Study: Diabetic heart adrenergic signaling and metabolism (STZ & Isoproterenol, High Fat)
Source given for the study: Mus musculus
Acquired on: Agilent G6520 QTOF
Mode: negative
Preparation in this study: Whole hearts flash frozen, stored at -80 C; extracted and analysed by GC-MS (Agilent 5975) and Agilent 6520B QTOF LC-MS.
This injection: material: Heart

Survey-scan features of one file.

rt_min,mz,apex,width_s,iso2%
16.85,607.349,7.3e2,9,-
16.85,195.893,6.3e2,11,-
16.87,472.227,1.0e3,8,-
16.87,493.224,8.2e2,7,-
16.87,328.944,7.8e2,12,-
16.87,643.326,6.8e2,41,-
16.87,132.980,6.5e2,19,-
16.87,348.078,6.3e2,7,-
16.88,699.344,7.1e2,33,-
16.90,420.216,8.1e2,10,-
16.90,291.085,6.7e2,19,-
16.92,464.250,8.0e2,11,-
16.92,636.330,6.4e2,40,-
16.93,546.284,6.6e2,12,-
16.95,472.229,1.1e3,95,-
16.95,321.178,1.0e3,21,-
16.95,431.256,7.3e2,8,-
16.97,409.261,9.5e2,15,-
16.98,477.245,1.2e3,24,-
16.98,136.882,1.2e3,87,-
16.98,257.908,1.1e3,12,-
16.98,441.111,1.0e3,20,-
16.98,390.110,8.6e2,119,-
16.98,248.956,7.4e2,15,-
16.98,663.326,7.1e2,26,-
16.98,162.828,6.7e2,20,-
17.00,235.911,7.5e2,29,-
17.00,485.246,6.8e2,9,-
17.00,525.315,6.6e2,6,-
17.02,388.115,1.3e3,16,-
17.02,502.242,8.1e2,17,-
17.02,291.082,7.2e2,8,-
17.02,417.159,6.5e2,11,-
17.03,290.890,1.1e3,76,-
17.05,289.894,1.1e3,62,-
17.05,195.023,7.2e2,7,-
17.05,592.288,6.6e2,10,-
17.07,446.224,1.1e3,20,-
17.07,499.251,9.9e2,38,-
17.07,389.105,8.7e2,22,-
17.07,333.154,6.7e2,13,-
17.07,639.297,6.3e2,5,-
17.08,329.075,9.7e2,88,-
17.08,502.234,8.2e2,11,-
17.08,991.911,7.9e2,160,-
17.08,471.236,6.8e2,33,-
17.08,288.050,6.6e2,19,-
17.10,459.281,1.2e3,31,-
17.10,311.886,1.0e3,31,-
17.10,276.035,1.0e3,21,-
17.10,146.017,8.8e2,20,-
17.12,278.138,1.1e3,102,-
17.13,211.065,1.2e3,79,-
17.13,603.933,6.9e2,49,-
17.13,208.058,6.9e2,22,-
17.13,259.965,6.7e2,9,-
17.13,430.226,6.5e2,7,-
17.15,431.258,7.8e2,16,-
17.15,436.258,7.7e2,7,-
17.15,160.831,6.9e2,156,-
17.15,195.895,6.8e2,41,-
17.17,490.265,1.2e3,34,-
17.17,485.244,8.9e2,7,-
17.17,402.977,8.6e2,16,-
17.17,259.909,8.6e2,9,-
17.17,409.257,8.2e2,6,-
17.17,479.243,7.8e2,13,-
17.17,516.273,7.5e2,29,-
17.17,256.946,7.4e2,75,-
17.17,544.274,7.2e2,16,-
17.18,486.233,9.5e2,57,-
17.18,448.246,8.3e2,11,-
17.18,619.312,6.7e2,9,-
17.20,529.266,1.0e3,26,-
17.20,259.906,8.5e2,30,-
17.20,663.319,7.0e2,41,-
17.20,458.204,6.9e2,13,-
17.22,390.105,8.1e2,8,-
17.22,304.150,7.2e2,13,-
17.22,375.163,7.1e2,22,-
17.23,491.250,1.2e3,17,-
17.23,532.290,9.6e2,124,-
17.23,326.013,8.9e2,7,-
17.23,248.030,6.7e2,13,-
17.25,391.226,9.2e2,6,-
17.25,637.328,8.5e2,23,-
17.25,474.243,8.3e2,8,-
17.25,316.051,7.8e2,11,-
17.25,321.181,7.7e2,8,-
17.25,260.903,6.3e2,8,-
17.26,465.227,1.0e3,30,-
17.26,499.257,8.6e2,21,-
17.26,255.218,7.5e2,30,-
17.26,527.253,7.3e2,17,-
17.26,409.264,7.2e2,7,-
17.28,446.218,1.0e3,7,-
17.28,415.257,7.1e2,38,-
17.30,464.251,1.0e3,63,-
17.30,288.052,8.2e2,15,-
17.30,460.285,7.0e2,5,-
